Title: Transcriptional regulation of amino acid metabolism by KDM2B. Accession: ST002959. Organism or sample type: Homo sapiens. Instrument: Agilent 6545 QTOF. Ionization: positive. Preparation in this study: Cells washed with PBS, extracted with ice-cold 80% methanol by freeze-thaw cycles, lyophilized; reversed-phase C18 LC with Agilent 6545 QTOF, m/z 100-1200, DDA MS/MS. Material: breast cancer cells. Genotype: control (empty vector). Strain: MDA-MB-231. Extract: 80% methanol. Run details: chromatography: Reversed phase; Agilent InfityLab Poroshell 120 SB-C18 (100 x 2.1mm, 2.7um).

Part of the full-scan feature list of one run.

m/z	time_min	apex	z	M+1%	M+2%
256.035	7.54	1.9e5	-	-	-
594.935	7.54	1.8e5	-	-	-
818.918	7.54	1.8e5	3	98	-
770.398	7.54	1.8e5	1	60	-
167.106	7.54	1.8e5	-	-	-
679.497	7.55	1.1e6	-	-	-
1187.360	7.55	1.0e6	2	120	-
1188.109	7.55	9.3e5	-	-	-
1187.108	7.55	4.4e5	-	-	-
101.060	7.55	2.5e5	-	-	-
437.239	7.55	2.2e5	1	33	-
404.220	7.55	2.1e5	2	48	-
279.170	7.56	1.2e6	1	17	-
109.065	7.56	1.6e5	-	-	-
592.782	7.56	1.6e5	2	64	-
149.117	7.58	6.0e5	-	-	-
581.571	7.58	3.4e5	2	77	-
775.090	7.58	2.6e5	3	126	-
993.504	7.58	2.0e5	-	-	-
581.821	7.59	4.1e5	-	-	-
130.159	7.59	1.8e5	-	-	-
260.185	7.60	6.8e5	1	14	-
598.184	7.61	1.8e5	-	-	-
985.702	7.61	1.7e5	-	-	-
985.503	7.61	1.7e5	-	-	-
956.291	7.62	3.7e5	-	-	-
652.027	7.62	3.1e5	3	83	-
320.170	7.62	3.0e5	-	-	-
956.691	7.62	2.8e5	1	32	-
956.088	7.62	2.7e5	1	44	-
796.911	7.62	2.1e5	3	129	-
598.059	7.62	1.8e5	-	-	-
596.686	7.62	1.7e5	-	-	-
683.209	7.62	1.7e5	-	-	-
953.695	7.64	1.5e6	-	-	-
595.936	7.64	1.4e6	2	50	-
596.312	7.64	1.3e6	-	-	-
794.076	7.64	1.0e6	1	72	-
952.690	7.64	1.0e6	-	-	-
681.497	7.64	9.8e5	-	-	-
680.780	7.64	8.6e5	1	27	-
1191.114	7.64	6.1e5	1	17	-
595.809	7.64	5.8e5	1	14	-
681.640	7.64	5.4e5	-	-	-
1190.861	7.64	4.8e5	2	127	-
782.864	7.64	4.3e5	2	71	-
596.560	7.64	4.3e5	-	-	-
1191.611	7.64	4.0e5	-	-	-
956.494	7.64	3.7e5	1	26	-
336.191	7.64	3.4e5	1	16	-
797.077	7.64	3.1e5	3	78	-
956.894	7.64	2.0e5	-	-	-
683.496	7.64	1.7e5	-	-	-
129.091	7.65	3.8e5	-	-	-
114.091	7.65	3.1e5	-	-	-
103.131	7.65	2.5e5	-	-	-
1190.614	7.65	2.1e5	-	-	-
353.116	7.66	5.2e5	1	17	-
244.154	7.66	2.0e5	-	-	-
288.180	7.67	5.3e5	1	16	-
316.211	7.67	2.5e5	1	17	-
323.687	7.67	2.2e5	2	35	-
590.302	7.67	1.9e5	-	-	-
781.237	7.67	1.7e5	-	-	-
483.227	7.68	7.4e5	1	24	-
204.123	7.68	6.8e5	1	10	-
292.175	7.68	2.2e5	-	-	-
260.149	7.70	2.3e5	-	-	-
613.314	7.70	2.3e5	-	-	-
670.062	7.70	2.1e5	-	-	-
669.918	7.70	1.9e5	-	-	-
503.155	7.71	1.2e6	-	-	-
817.249	7.71	2.7e5	3	83	-
980.496	7.71	2.7e5	-	-	-
503.601	7.71	2.1e5	-	-	-
669.632	7.71	2.1e5	-	-	-
576.801	7.71	2.0e5	-	-	-
937.283	7.71	2.0e5	-	-	-
592.315	7.71	2.0e5	-	-	-
659.058	7.71	1.6e5	-	-	-
566.425	7.72	1.6e6	1	6	-
647.198	7.72	1.4e6	-	-	-
394.196	7.72	1.2e6	1	20	-
527.275	7.72	1.2e6	-	-	-
1130.340	7.72	1.1e6	-	-	-
527.164	7.72	1.1e6	-	-	-
503.266	7.72	1.1e6	-	-	-
527.052	7.72	9.2e5	3	73	-
503.044	7.72	9.2e5	3	103	-
566.550	7.72	7.5e5	1	30	-
503.489	7.72	4.9e5	-	-	-
567.923	7.72	4.5e5	-	-	-
527.497	7.72	4.2e5	-	-	-
502.932	7.72	4.0e5	-	-	-
526.940	7.72	3.6e5	-	-	-
568.049	7.72	3.4e5	-	-	-
908.072	7.72	3.3e5	-	-	-
586.180	7.72	3.1e5	1	25	-
114.055	7.72	2.9e5	-	-	-
908.273	7.72	2.9e5	-	-	-
613.189	7.72	2.8e5	-	-	-
586.306	7.72	2.6e5	1	46	-
166.086	7.72	2.5e5	-	-	-
649.055	7.72	2.5e5	-	-	-
669.775	7.72	2.5e5	-	-	-
586.055	7.72	2.1e5	2	67	-
756.727	7.72	2.1e5	3	114	-
907.872	7.72	2.0e5	-	-	-
980.296	7.72	1.9e5	-	-	-
649.197	7.72	1.9e5	-	-	-
613.064	7.72	1.9e5	2	74	-
817.083	7.72	1.9e5	3	143	-
907.674	7.72	1.8e5	-	-	-
781.071	7.72	1.8e5	2	68	-
640.052	7.72	1.7e5	-	-	-
980.699	7.72	1.7e5	-	-	-
980.897	7.72	1.7e5	-	-	-
586.430	7.72	1.7e5	-	-	-
922.279	7.72	1.6e5	-	-	-
669.489	7.72	1.6e5	-	-	-
612.938	7.72	1.6e5	2	111	-
1184.358	7.73	9.8e5	-	-	-
593.559	7.73	8.2e5	-	-	-
567.799	7.73	4.4e5	2	34	-
648.911	7.73	3.4e5	-	-	-
756.894	7.73	3.2e5	-	-	-
793.075	7.73	3.2e5	-	-	-
527.609	7.73	3.1e5	-	-	-
679.922	7.73	3.1e5	-	-	-
648.626	7.73	2.8e5	-	-	-
793.242	7.73	2.7e5	-	-	-
958.671	7.73	2.3e5	-	-	-
700.644	7.73	2.2e5	-	-	-
560.420	7.73	1.9e5	-	-	-
782.737	7.73	1.7e5	-	-	-
610.315	7.73	1.7e5	-	-	-
1134.841	7.73	1.6e5	-	-	-
588.266	7.73	1.6e5	2	72	-
908.473	7.73	1.6e5	-	-	-
139.075	7.74	2.1e5	-	-	-
951.491	7.75	3.6e5	-	-	-
109.101	7.75	3.6e5	-	-	-
595.059	7.75	3.5e5	-	-	-
648.769	7.75	2.7e5	-	-	-
595.184	7.75	2.5e5	-	-	-
155.106	7.75	2.2e5	-	-	-
333.684	7.75	2.2e5	-	-	-
958.868	7.75	2.0e5	-	-	-
591.180	7.75	1.9e5	-	-	-
1186.110	7.77	2.8e5	-	-	-
513.782	7.77	2.0e5	-	-	-
371.206	7.78	7.7e5	2	43	-
375.223	7.78	4.9e5	-	-	-
524.253	7.79	1.5e6	1	29	-
584.933	7.79	9.2e5	3	93	-
950.889	7.79	7.2e5	1	28	-
679.780	7.79	5.1e5	-	-	-
876.895	7.79	4.9e5	2	62	-
357.088	7.79	4.2e5	-	-	-
366.201	7.79	3.0e5	-	-	-
665.824	7.79	2.1e5	2	87	-
600.370	7.79	1.8e5	-	-	-
951.091	7.80	8.3e5	-	-	-
679.495	7.80	6.6e5	-	-	-
594.684	7.80	6.5e5	-	-	-
594.810	7.80	5.7e5	-	-	-
951.291	7.80	5.3e5	-	-	-
594.560	7.80	5.0e5	-	-	-
950.691	7.80	4.4e5	1	58	-
792.579	7.80	4.3e5	3	97	-
594.434	7.80	2.8e5	-	-	-
950.489	7.80	2.4e5	-	-	-
252.575	7.80	1.9e5	-	-	-
792.245	7.80	1.8e5	-	-	-
465.529	7.81	8.0e5	2	32	-
679.638	7.81	5.8e5	-	-	-
594.934	7.81	5.0e5	-	-	-
679.352	7.81	4.8e5	-	-	-
792.410	7.81	4.1e5	3	129	-
399.717	7.81	2.7e5	2	52	-
679.209	7.81	2.5e5	-	-	-
680.066	7.81	1.8e5	-	-	-
929.549	7.81	1.8e5	2	95	-
465.277	7.82	1.0e6	2	52	-
181.987	7.84	3.2e5	-	-	-
277.118	7.86	5.9e5	-	-	-
492.772	7.86	2.9e5	2	64	-
726.895	7.86	2.7e5	2	71	-
514.256	7.86	2.0e5	2	54	-
260.197	7.87	3.6e5	-	-	-
373.243	7.87	2.9e5	-	-	-
460.310	7.88	5.2e5	1	20	-
446.259	7.88	2.8e5	-	-	-
166.985	7.88	2.4e5	-	-	-
415.253	7.89	9.1e5	1	20	-
476.287	7.89	3.2e5	1	21	-
964.922	7.89	2.1e5	2	89	-
412.210	7.89	2.0e5	-	-	-
86.060	7.91	2.8e5	-	-	-
274.164	7.92	1.5e6	1	14	-
206.081	7.92	6.6e5	1	13	-
120.081	7.92	5.3e5	-	-	-
314.195	7.92	2.7e5	1	21	-
260.149	7.93	2.1e5	-	-	-
316.175	7.93	2.0e5	-	-	-
427.910	7.93	1.7e5	1	21	-
286.164	7.94	3.4e5	1	18	-
302.195	7.95	1.0e6	-	-	-
248.149	7.95	4.2e5	-	-	-
276.180	7.95	3.7e5	-	-	-
803.392	7.95	2.5e5	2	83	-
667.092	7.97	1.2e6	-	-	-
666.843	7.97	7.7e5	2	108	-
527.295	7.97	6.9e5	-	-	-
285.609	7.97	6.5e5	3	73	-
527.495	7.97	5.3e5	-	-	-
658.868	7.97	5.1e5	2	45	-
888.786	7.97	4.9e5	3	130	-
217.107	7.97	4.9e5	-	-	-
667.593	7.97	4.3e5	-	-	-
527.096	7.97	3.9e5	1	14	-
439.580	7.97	3.6e5	-	-	-
658.616	7.97	3.4e5	2	92	-
439.414	7.97	3.1e5	3	98	-
877.818	7.97	1.6e5	3	161	-
181.987	7.98	3.4e5	-	-	-
527.696	7.98	2.3e5	-	-	-
255.122	7.98	1.7e5	-	-	-
457.253	7.99	4.5e5	2	54	-
913.497	7.99	1.8e5	1	47	12
188.128	8.00	4.2e5	1	19	-
113.060	8.00	3.9e5	-	-	-
233.185	8.00	3.7e5	-	-	-
186.112	8.00	3.2e5	-	-	-
231.170	8.00	2.8e5	-	-	-
308.791	8.00	2.1e5	2	30	-
297.090	8.01	1.8e5	-	-	-
410.173	8.05	4.0e5	1	18	-
212.598	8.05	2.2e5	-	-	-
257.138	8.05	1.8e5	-	-	-
688.298	8.06	5.6e5	1	37	9
382.178	8.06	3.5e5	1	19	-
258.152	8.06	3.0e5	2	26	-
239.127	8.06	1.6e5	-	-	-
848.387	8.07	5.1e5	2	113	-
360.201	8.07	2.4e5	-	-	-
130.159	8.07	1.7e5	-	-	-
756.394	8.08	3.2e5	3	158	-
368.163	8.08	2.5e5	1	26	-
567.798	8.08	2.3e5	-	-	-
567.548	8.08	1.9e5	2	64	-
181.987	8.11	3.2e5	-	-	-
288.195	8.11	2.6e5	1	25	-
238.107	8.13	4.6e5	-	-	-
167.023	8.13	2.3e5	-	-	-
346.185	8.13	2.1e5	1	18	-
602.322	8.14	2.5e5	3	88	-
599.346	8.16	5.6e5	2	66	-
182.023	8.16	3.8e5	-	-	-
266.159	8.16	2.5e5	-	-	-
607.314	8.16	2.2e5	2	62	-
231.122	8.16	1.9e5	-	-	-
114.055	8.17	2.9e5	-	-	-
481.212	8.17	2.3e5	1	24	-
257.185	8.18	3.0e5	-	-	-
236.113	8.19	5.6e5	-	-	-
475.239	8.19	4.4e5	1	26	-
717.111	8.19	3.1e5	-	-	-
716.860	8.19	1.9e5	2	112	-
342.238	8.20	4.1e5	1	19	-
143.143	8.20	1.8e5	-	-	-
538.900	8.20	1.6e5	3	102	-
777.634	8.22	2.0e5	2	126	-
269.138	8.22	1.8e5	-	-	-
807.848	8.22	1.7e5	2	82	-
392.161	8.23	6.9e5	1	21	-
529.229	8.23	6.5e5	1	29	-
172.976	8.23	5.2e5	-	-	-
777.882	8.23	2.5e5	2	55	-
451.254	8.24	5.6e5	1	24	-
364.233	8.24	2.5e5	1	18	-
784.595	8.25	2.3e5	-	-	-
980.744	8.25	1.7e5	-	-	-
735.686	8.25	1.7e5	-	-	-
218.138	8.26	3.8e5	-	-	-
226.159	8.28	4.3e5	-	-	-
358.712	8.28	1.8e5	2	34	-
490.286	8.28	1.7e5	-	-	-
459.279	8.30	5.9e5	1	20	-
504.337	8.30	3.1e5	1	23	-
332.170	8.30	2.5e5	-	-	-
520.313	8.30	2.3e5	1	25	-
649.617	8.30	2.1e5	-	-	-
840.778	8.30	1.8e5	-	-	-
313.154	8.31	9.1e5	1	24	-
904.825	8.31	3.4e5	-	-	-
904.425	8.31	2.9e5	-	-	-
182.190	8.31	2.6e5	-	-	-
1130.531	8.31	2.5e5	-	-	-
559.554	8.31	2.3e5	-	-	-
559.303	8.31	1.8e5	2	82	-
1130.280	8.31	1.6e5	2	118	-
909.262	8.31	1.6e5	-	-	-
546.308	8.32	9.4e5	2	54	-
745.401	8.32	5.6e5	3	113	-
1036.999	8.32	3.5e5	2	188	-
364.223	8.32	2.7e5	1	19	-
700.392	8.32	2.0e5	2	72	-
904.625	8.32	2.0e5	-	-	-
905.225	8.32	1.7e5	-	-	-
571.295	8.33	7.5e5	2	62	-
830.198	8.33	7.0e5	-	-	-
1037.248	8.33	6.3e5	2	91	-
830.399	8.33	6.0e5	-	-	-
830.000	8.33	6.0e5	-	-	-
830.601	8.33	3.3e5	-	-	-
146.060	8.33	2.7e5	-	-	-
829.800	8.33	2.4e5	-	-	-
555.645	8.35	1.8e5	3	88	-
990.977	8.36	1.7e5	-	-	-
249.243	8.37	8.5e5	-	-	-
859.919	8.37	4.7e5	2	77	-
688.136	8.37	3.6e5	-	-	-
859.671	8.37	2.7e5	2	149	-
688.538	8.37	2.3e5	-	-	-
759.371	8.38	6.3e5	-	-	-
446.730	8.38	3.7e5	2	39	-
688.336	8.38	3.7e5	-	-	-
438.231	8.38	3.1e5	1	25	-
585.312	8.38	2.1e5	3	107	-
840.566	8.38	2.0e5	-	-	-
497.479	8.38	1.9e5	-	-	-
626.335	8.38	1.9e5	-	-	-
563.315	8.38	1.8e5	1	41	-
544.958	8.38	1.7e5	3	105	-
758.973	8.39	1.1e6	-	-	-
758.770	8.39	1.0e6	1	8	-
947.961	8.39	1.0e6	1	92	-
759.172	8.39	9.1e5	-	-	-
758.572	8.39	5.8e5	1	51	-
830.801	8.39	2.2e5	-	-	-
687.938	8.39	1.7e5	-	-	-
249.494	8.40	5.4e5	-	-	-
774.143	8.40	1.8e5	2	53	-
331.988	8.42	1.2e6	3	70	-
684.783	8.42	1.0e6	2	68	-
692.781	8.42	2.7e5	2	50	-
167.022	8.42	2.5e5	-	-	-
292.175	8.42	2.1e5	-	-	-
249.744	8.42	2.1e5	-	-	-
673.694	8.43	2.4e5	3	99	-
589.983	8.43	2.0e5	3	91	-
157.086	8.43	1.6e5	-	-	-
657.730	8.44	9.4e5	3	104	-
276.143	8.44	7.8e5	1	12	-
304.175	8.44	7.8e5	1	13	-
493.799	8.44	3.4e5	-	-	-
493.548	8.44	3.4e5	2	58	-
192.123	8.45	3.5e5	-	-	-
176.143	8.45	1.9e5	-	-	-
158.117	8.46	4.7e5	-	-	-
290.196	8.46	4.7e5	1	15	-
460.120	8.46	2.3e5	1	20	-
203.127	8.46	2.2e5	-	-	-
549.779	8.48	2.3e5	2	37	-
549.529	8.48	2.0e5	2	75	-
128.107	8.52	5.6e5	-	-	-
201.112	8.52	2.0e5	-	-	-
301.285	8.54	2.8e5	2	39	-
109.101	8.56	7.8e5	-	-	-
559.797	8.57	2.2e5	2	48	-
374.216	8.57	1.9e5	-	-	-
549.312	8.58	3.6e5	2	59	-
276.180	8.60	3.2e5	-	-	-
336.201	8.60	2.6e5	-	-	-
160.005	8.60	2.3e5	-	-	-
277.118	8.60	1.9e5	-	-	-
332.206	8.61	4.7e5	1	16	-
299.625	8.61	2.2e5	-	-	-
406.242	8.61	2.0e5	-	-	-
453.737	8.61	1.9e5	2	44	-
471.281	8.62	4.6e5	1	23	-
360.238	8.62	3.0e5	1	21	-
434.275	8.62	1.9e5	1	26	-
269.656	8.62	1.8e5	-	-	-
113.096	8.63	2.3e5	-	-	-
529.266	8.64	1.7e5	-	-	-
503.305	8.66	4.8e5	1	25	-
530.263	8.66	3.4e5	3	73	-
366.176	8.66	2.4e5	1	19	-
794.890	8.66	2.3e5	2	86	-
548.364	8.66	1.8e5	-	-	-
549.911	8.67	8.2e5	-	-	-
550.113	8.67	7.0e5	-	-	-
549.712	8.67	5.5e5	1	11	-
687.138	8.67	5.3e5	2	54	-
686.886	8.67	4.3e5	2	121	-
458.428	8.67	4.0e5	3	44	-
458.260	8.67	3.7e5	3	91	-
550.313	8.67	3.4e5	-	-	-
